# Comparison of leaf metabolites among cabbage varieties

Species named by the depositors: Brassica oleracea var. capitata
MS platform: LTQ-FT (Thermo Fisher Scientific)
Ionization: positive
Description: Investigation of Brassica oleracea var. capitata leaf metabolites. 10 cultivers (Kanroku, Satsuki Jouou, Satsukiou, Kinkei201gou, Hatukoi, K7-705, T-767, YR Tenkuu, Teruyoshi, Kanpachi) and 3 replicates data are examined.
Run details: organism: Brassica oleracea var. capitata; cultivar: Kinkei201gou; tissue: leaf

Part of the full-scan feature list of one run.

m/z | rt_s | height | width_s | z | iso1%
610.296 | 1111 | 1.0e4 | 19 | - | -
387.128 | 1113 | 4.4e4 | 12 | - | -
379.043 | 1114 | 7.5e3 | 13 | - | -
1121.731 | 1117 | 1.1e4 | 48 | - | -
974.150 | 1117 | 8.3e3 | 9 | - | -
1087.353 | 1119 | 6.3e4 | 14 | 1 | 62
974.117 | 1119 | 2.3e4 | 8 | - | -
549.042 | 1119 | 2.1e4 | 8 | - | -
501.061 | 1119 | 1.8e4 | 12 | - | -
308.000 | 1119 | 1.3e4 | 17 | - | -
532.998 | 1119 | 1.1e4 | 12 | - | -
1104.376 | 1119 | 1.1e4 | 10 | - | -
223.506 | 1119 | 7.9e3 | 48 | - | -
1049.451 | 1121 | 2.6e4 | 12 | 2 | 109
574.024 | 1121 | 1.8e4 | 10 | - | -
249.205 | 1121 | 1.7e4 | 10 | - | -
497.116 | 1121 | 1.3e4 | 8 | - | -
1495.772 | 1123 | 1.4e4 | 101 | - | -
198.185 | 1125 | 1.6e4 | 24 | - | -
540.612 | 1127 | 4.8e4 | 16 | - | -
224.185 | 1127 | 1.6e4 | 14 | - | -
249.206 | 1129 | 1.9e4 | 31 | - | -
610.273 | 1132 | 1.3e4 | 25 | - | -
369.122 | 1133 | 1.2e4 | 12 | - | -
369.114 | 1135 | 3.2e4 | 9 | 1 | 39
369.109 | 1135 | 2.6e4 | 12 | - | -
381.035 | 1135 | 2.5e4 | 14 | - | -
198.184 | 1135 | 1.1e4 | 16 | - | -
378.039 | 1137 | 3.9e4 | 25 | - | -
387.118 | 1137 | 1.7e4 | 9 | - | -
294.264 | 1137 | 1.7e4 | 14 | - | -
812.419 | 1137 | 1.2e4 | 130 | - | -
377.032 | 1139 | 1.4e4 | 224 | - | -
540.611 | 1141 | 4.6e4 | 14 | - | -
224.185 | 1141 | 1.6e4 | 43 | - | -
469.353 | 1143 | 4.3e4 | 23 | - | -
1147.756 | 1143 | 1.6e4 | 38 | - | -
332.164 | 1148 | 2.5e4 | 9 | - | -
663.185 | 1150 | 3.6e4 | 6 | - | -
381.035 | 1150 | 2.6e4 | 14 | - | -
380.037 | 1150 | 1.6e4 | 20 | - | -
380.022 | 1151 | 1.8e4 | 223 | - | -
834.407 | 1151 | 1.1e4 | 38 | - | -
811.902 | 1151 | 7.9e3 | 31 | - | -
570.218 | 1154 | 1.3e4 | 21 | - | -
249.206 | 1156 | 1.4e4 | 16 | - | -
308.000 | 1159 | 1.4e4 | 47 | - | -
198.185 | 1159 | 1.2e4 | 23 | - | -
195.087 | 1159 | 7.4e3 | 39 | - | -
404.151 | 1160 | 5.3e4 | 11 | - | -
387.128 | 1160 | 3.0e4 | 7 | - | -
790.237 | 1160 | 2.8e4 | 9 | - | -
1003.476 | 1160 | 2.6e4 | 11 | 2 | 109
225.074 | 1160 | 1.7e4 | 13 | - | -
409.110 | 1160 | 1.5e4 | 7 | - | -
493.116 | 1160 | 1.5e4 | 23 | - | -
495.114 | 1160 | 1.4e4 | 106 | - | -
538.191 | 1162 | 5.5e4 | 11 | - | -
995.402 | 1162 | 2.8e4 | 11 | 1 | 61
1118.764 | 1164 | 8.2e3 | 231 | - | -
249.206 | 1166 | 1.6e4 | 30 | - | -
790.348 | 1166 | 1.5e4 | 8 | - | -
469.353 | 1168 | 5.0e4 | 38 | 1 | 46
995.474 | 1168 | 1.9e4 | 11 | - | -
404.224 | 1168 | 1.7e4 | 10 | - | -
613.211 | 1168 | 9.6e3 | 34 | - | -
369.109 | 1170 | 4.9e4 | 13 | - | -
610.274 | 1170 | 1.8e4 | 77 | - | -
1124.600 | 1170 | 9.5e3 | 27 | - | -
811.441 | 1170 | 8.4e3 | 49 | - | -
369.103 | 1175 | 2.3e4 | 13 | - | -
551.351 | 1175 | 2.1e4 | 13 | - | -
819.415 | 1175 | 1.3e4 | 39 | - | -
369.116 | 1175 | 9.6e3 | 13 | - | -
612.289 | 1175 | 9.2e3 | 53 | - | -
1101.736 | 1177 | 8.4e3 | 32 | - | -
142.097 | 1179 | 8.9e3 | 13 | - | -
551.853 | 1181 | 1.5e4 | 59 | - | -
380.036 | 1181 | 1.5e4 | 16 | - | -
224.185 | 1181 | 1.4e4 | 13 | - | -
387.128 | 1183 | 1.5e4 | 9 | - | -
236.184 | 1186 | 6.1e4 | 39 | - | -
834.907 | 1186 | 1.2e4 | 21 | - | -
322.092 | 1188 | 1.2e4 | 10 | - | -
540.604 | 1188 | 9.1e3 | 34 | - | -
381.035 | 1190 | 2.7e4 | 37 | - | -
556.105 | 1194 | 4.7e4 | 9 | - | -
376.042 | 1196 | 4.1e4 | 146 | - | -
249.206 | 1196 | 1.6e4 | 19 | - | -
236.184 | 1199 | 5.0e4 | 11 | - | -
1146.752 | 1202 | 2.7e4 | 57 | - | -
308.000 | 1202 | 1.5e4 | 60 | - | -
224.185 | 1204 | 1.9e4 | 27 | - | -
726.359 | 1204 | 1.2e4 | 46 | - | -
382.029 | 1206 | 2.1e4 | 60 | - | -
531.109 | 1206 | 2.0e4 | 8 | - | -
324.206 | 1206 | 1.0e4 | 22 | - | -
142.097 | 1206 | 7.4e3 | 29 | - | -
198.185 | 1208 | 1.2e4 | 42 | - | -
1147.756 | 1210 | 1.9e4 | 96 | - | -
